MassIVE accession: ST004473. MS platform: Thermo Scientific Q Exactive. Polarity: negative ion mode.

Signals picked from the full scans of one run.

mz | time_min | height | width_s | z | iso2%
108.022 | 10.26 | 1.3e5 | 9 | - | -
127.077 | 10.26 | 1.3e5 | 12 | - | -
343.072 | 10.26 | 9.7e4 | 7 | - | -
171.041 | 10.26 | 8.2e4 | 7 | - | -
182.057 | 10.26 | 8.1e4 | 6 | - | -
108.029 | 10.26 | 7.2e4 | 13 | - | -
259.057 | 10.26 | 6.7e4 | 7 | - | -
217.108 | 10.26 | 5.9e4 | 7 | - | -
218.044 | 10.26 | 5.5e4 | 9 | - | -
192.061 | 10.26 | 5.5e4 | 7 | - | -
139.043 | 10.26 | 5.4e4 | 12 | - | -
109.030 | 10.26 | 5.2e4 | 9 | - | -
215.093 | 10.26 | 4.6e4 | 10 | - | -
80.012 | 10.26 | 3.7e4 | 20 | - | -
348.140 | 10.28 | 2.9e5 | 7 | 1 | -
117.929 | 10.28 | 2.2e5 | 16 | 1 | -
99.926 | 10.28 | 1.6e5 | 13 | - | -
114.934 | 10.28 | 1.0e5 | 13 | - | -
224.057 | 10.28 | 8.0e4 | 9 | - | -
118.927 | 10.28 | 6.4e4 | 12 | - | -
272.884 | 10.28 | 6.2e4 | 17 | - | -
287.065 | 10.28 | 5.9e4 | 9 | - | -
192.911 | 10.28 | 4.4e4 | 21 | - | -
221.093 | 10.28 | 3.8e4 | 7 | - | -
130.040 | 10.31 | 3.7e5 | 19 | - | -
173.082 | 10.31 | 2.0e5 | 10 | - | -
160.089 | 10.31 | 1.1e5 | 9 | - | -
72.993 | 10.31 | 9.3e4 | 57 | - | -
135.895 | 10.31 | 6.7e4 | 13 | - | -
283.142 | 10.31 | 4.9e4 | 7 | - | -
240.155 | 10.31 | 4.6e4 | 10 | - | -
142.996 | 10.33 | 8.6e4 | 32 | - | -
189.077 | 10.33 | 5.0e4 | 23 | - | -
235.073 | 10.38 | 1.8e5 | 10 | - | -
122.072 | 10.38 | 7.5e4 | 7 | - | -
166.062 | 10.38 | 6.0e4 | 10 | - | -
136.892 | 10.40 | 2.0e5 | 16 | - | -
236.953 | 10.40 | 9.5e4 | 30 | - | -
94.951 | 10.40 | 6.1e4 | 19 | - | -
76.970 | 10.43 | 3.2e5 | 20 | - | -
313.120 | 10.43 | 2.6e5 | 10 | 1 | -
344.073 | 10.43 | 1.0e5 | 31 | - | -
119.947 | 10.43 | 7.7e4 | 58 | - | -
260.007 | 10.43 | 5.6e4 | 37 | - | -
95.011 | 10.43 | 5.0e4 | 9 | - | -
201.077 | 10.43 | 4.4e4 | 23 | - | -
432.084 | 10.43 | 3.8e4 | 9 | - | -
145.014 | 10.45 | 1.5e5 | 13 | - | -
235.954 | 10.45 | 1.3e5 | 26 | - | -
124.007 | 10.48 | 3.1e5 | 9 | - | -
281.108 | 10.48 | 2.1e5 | 11 | 1 | -
354.032 | 10.48 | 1.8e5 | 14 | - | -
608.161 | 10.48 | 8.7e4 | 17 | 1 | -
441.082 | 10.48 | 8.5e4 | 16 | 1 | 38
468.100 | 10.48 | 7.8e4 | 17 | - | -
421.079 | 10.48 | 7.4e4 | 18 | - | -
249.981 | 10.48 | 6.5e4 | 11 | - | -
236.002 | 10.48 | 5.2e4 | 11 | - | -
250.982 | 10.48 | 4.3e4 | 18 | - | -
465.125 | 10.48 | 3.9e4 | 16 | - | -
72.009 | 10.48 | 3.8e4 | 20 | - | -
362.018 | 10.48 | 3.8e4 | 9 | - | -
644.138 | 10.48 | 3.7e4 | 13 | - | -
542.214 | 10.48 | 3.7e4 | 7 | - | -
586.179 | 10.50 | 4.1e5 | 11 | 1 | -
399.097 | 10.50 | 2.5e5 | 11 | 1 | -
130.041 | 10.50 | 2.4e5 | 10 | 1 | -
107.050 | 10.50 | 1.7e5 | 17 | - | -
276.055 | 10.50 | 1.6e5 | 13 | - | -
134.061 | 10.50 | 1.6e5 | 14 | - | -
356.029 | 10.50 | 1.4e5 | 13 | - | -
789.236 | 10.50 | 1.3e5 | 10 | 1 | -
278.001 | 10.50 | 1.0e5 | 23 | - | -
216.043 | 10.50 | 1.0e5 | 10 | - | -
278.044 | 10.50 | 1.0e5 | 18 | - | -
162.056 | 10.50 | 8.9e4 | 13 | - | -
279.992 | 10.50 | 8.5e4 | 9 | - | -
117.035 | 10.50 | 8.4e4 | 14 | - | -
115.921 | 10.50 | 7.3e4 | 11 | - | -
417.061 | 10.50 | 5.7e4 | 10 | - | -
602.153 | 10.50 | 5.4e4 | 11 | - | -
251.097 | 10.50 | 5.3e4 | 13 | - | -
358.025 | 10.50 | 5.0e4 | 14 | - | -
136.077 | 10.50 | 5.0e4 | 14 | - | -
155.108 | 10.50 | 4.9e4 | 112 | - | -
133.053 | 10.50 | 4.8e4 | 10 | - | -
236.024 | 10.50 | 4.5e4 | 18 | - | -
218.040 | 10.50 | 3.8e4 | 8 | - | -
227.005 | 10.50 | 3.7e4 | 57 | - | -
278.035 | 10.50 | 3.6e4 | 18 | - | -
238.025 | 10.52 | 3.7e5 | 20 | 1 | 33
181.064 | 10.52 | 3.5e5 | 14 | 1 | -
208.935 | 10.52 | 7.8e4 | 23 | - | -
218.023 | 10.52 | 7.4e4 | 30 | - | -
181.147 | 10.55 | 1.0e5 | 14 | - | -
186.104 | 10.55 | 6.4e4 | 114 | - | -
180.041 | 10.57 | 5.8e4 | 10 | - | -
94.951 | 10.59 | 6.8e4 | 41 | - | -
284.052 | 10.64 | 2.9e5 | 30 | 1 | -
196.994 | 10.64 | 1.4e5 | 71 | - | -
427.087 | 10.64 | 8.7e4 | 20 | - | -
141.071 | 10.64 | 6.3e4 | 20 | - | -
221.031 | 10.64 | 3.7e4 | 23 | - | -
300.026 | 10.64 | 3.6e4 | 21 | - | -
245.043 | 10.69 | 1.5e5 | 9 | - | -
308.013 | 10.69 | 1.5e5 | 27 | - | -
176.984 | 10.69 | 9.3e4 | 67 | - | -
115.004 | 10.69 | 6.6e4 | 10 | - | -
156.999 | 10.69 | 6.3e4 | 80 | - | -
420.105 | 10.69 | 5.9e4 | 14 | - | -
95.011 | 10.69 | 5.8e4 | 16 | - | -
324.044 | 10.69 | 4.9e4 | 23 | - | -
487.108 | 10.69 | 3.7e4 | 23 | - | -
560.165 | 10.71 | 3.8e4 | 13 | - | -
138.020 | 10.74 | 3.1e5 | 290 | 1 | -
94.951 | 10.74 | 7.6e4 | 47 | - | -
116.035 | 10.74 | 5.4e4 | 24 | - | -
220.179 | 10.74 | 3.7e4 | 82 | - | -
76.970 | 10.78 | 3.7e5 | 23 | - | -
179.990 | 10.78 | 1.7e5 | 10 | - | -
242.041 | 10.78 | 1.3e5 | 23 | - | -
130.061 | 10.78 | 9.9e4 | 65 | - | -
379.092 | 10.78 | 7.4e4 | 18 | - | -
348.006 | 10.78 | 4.9e4 | 18 | - | -
197.020 | 10.78 | 4.8e4 | 119 | - | -
251.068 | 10.78 | 3.7e4 | 17 | - | -
159.066 | 10.81 | 7.4e4 | 92 | - | -
534.152 | 10.81 | 5.8e4 | 24 | - | -
149.024 | 10.81 | 4.5e4 | 132 | - | -
80.012 | 10.83 | 6.8e4 | 33 | - | -
366.055 | 10.83 | 4.3e4 | 25 | - | -
255.133 | 10.85 | 4.0e5 | 13 | 1 | -
292.034 | 10.85 | 2.3e5 | 18 | - | -
349.092 | 10.85 | 1.9e5 | 11 | - | -
96.977 | 10.85 | 1.8e5 | 41 | - | -
233.151 | 10.85 | 1.4e5 | 11 | - | -
122.022 | 10.85 | 9.9e4 | 23 | - | -
109.041 | 10.85 | 8.6e4 | 108 | - | -
161.046 | 10.85 | 7.4e4 | 13 | - | -
254.107 | 10.85 | 6.7e4 | 8 | - | -
232.050 | 10.85 | 6.2e4 | 14 | - | -
265.148 | 10.85 | 5.6e4 | 20 | - | -
232.013 | 10.85 | 5.3e4 | 14 | - | -
319.128 | 10.85 | 5.0e4 | 13 | - | -
138.988 | 10.85 | 4.5e4 | 17 | - | -
173.045 | 10.85 | 4.4e4 | 10 | - | -
160.935 | 10.85 | 3.7e4 | 11 | - | -
200.054 | 10.88 | 2.3e5 | 17 | - | -
214.049 | 10.88 | 8.2e4 | 17 | - | -
222.016 | 10.88 | 6.5e4 | 24 | - | -
274.061 | 10.88 | 6.2e4 | 14 | - | -
213.015 | 10.88 | 5.4e4 | 30 | - | -
174.030 | 10.88 | 5.3e4 | 13 | - | -
96.985 | 10.88 | 4.4e4 | 53 | - | -
117.034 | 10.90 | 2.0e5 | 11 | - | -
289.071 | 10.90 | 1.2e5 | 11 | - | -
132.868 | 10.90 | 1.1e5 | 23 | - | -
120.016 | 10.90 | 9.7e4 | 67 | - | -
294.030 | 10.90 | 8.5e4 | 14 | - | -
127.897 | 10.90 | 7.3e4 | 20 | - | -
238.067 | 10.90 | 7.0e4 | 15 | - | -
121.014 | 10.90 | 6.3e4 | 55 | - | -
258.921 | 10.90 | 5.9e4 | 53 | - | -
147.947 | 10.90 | 5.4e4 | 17 | - | -
134.866 | 10.90 | 4.4e4 | 25 | - | -
291.066 | 10.90 | 4.2e4 | 8 | - | -
212.060 | 10.92 | 3.7e5 | 14 | 1 | -
125.900 | 10.92 | 1.9e5 | 18 | - | -
125.899 | 10.92 | 1.5e5 | 21 | - | -
325.185 | 10.92 | 1.1e5 | 52 | - | -
351.087 | 10.92 | 8.9e4 | 10 | - | -
134.865 | 10.92 | 8.4e4 | 18 | - | -
114.056 | 10.92 | 7.5e4 | 17 | - | -
136.863 | 10.92 | 5.9e4 | 20 | - | -
262.029 | 10.92 | 5.9e4 | 13 | - | -
234.042 | 10.92 | 5.0e4 | 8 | - | -
164.035 | 10.92 | 4.7e4 | 50 | - | -
118.969 | 10.92 | 4.6e4 | 26 | - | -
137.028 | 10.92 | 4.2e4 | 8 | - | -
116.057 | 10.95 | 2.5e5 | 8 | - | -
117.115 | 10.95 | 2.2e5 | 11 | - | -
225.015 | 10.95 | 1.3e5 | 18 | - | -
134.973 | 10.95 | 6.2e4 | 45 | - | -
190.040 | 10.95 | 5.3e4 | 14 | - | -
87.020 | 10.95 | 4.6e4 | 60 | - | -
173.958 | 10.95 | 4.5e4 | 71 | - | -
74.962 | 10.95 | 4.2e4 | 24 | - | -
80.917 | 10.95 | 4.0e4 | 31 | - | -
121.944 | 10.95 | 3.6e4 | 25 | - | -
116.085 | 10.97 | 2.8e5 | 6 | - | -
116.090 | 10.97 | 1.3e5 | 6 | - | -
211.000 | 10.97 | 7.9e4 | 47 | - | -
198.954 | 10.97 | 7.1e4 | 78 | - | -
232.979 | 10.97 | 6.1e4 | 71 | - | -
258.083 | 10.97 | 5.3e4 | 20 | - | -
136.017 | 10.97 | 4.6e4 | 67 | - | -
166.957 | 10.97 | 4.3e4 | 26 | - | -
164.978 | 10.97 | 4.0e4 | 23 | - | -
116.098 | 10.97 | 3.7e4 | 7 | - | -
116.972 | 10.99 | 6.9e4 | 37 | - | -
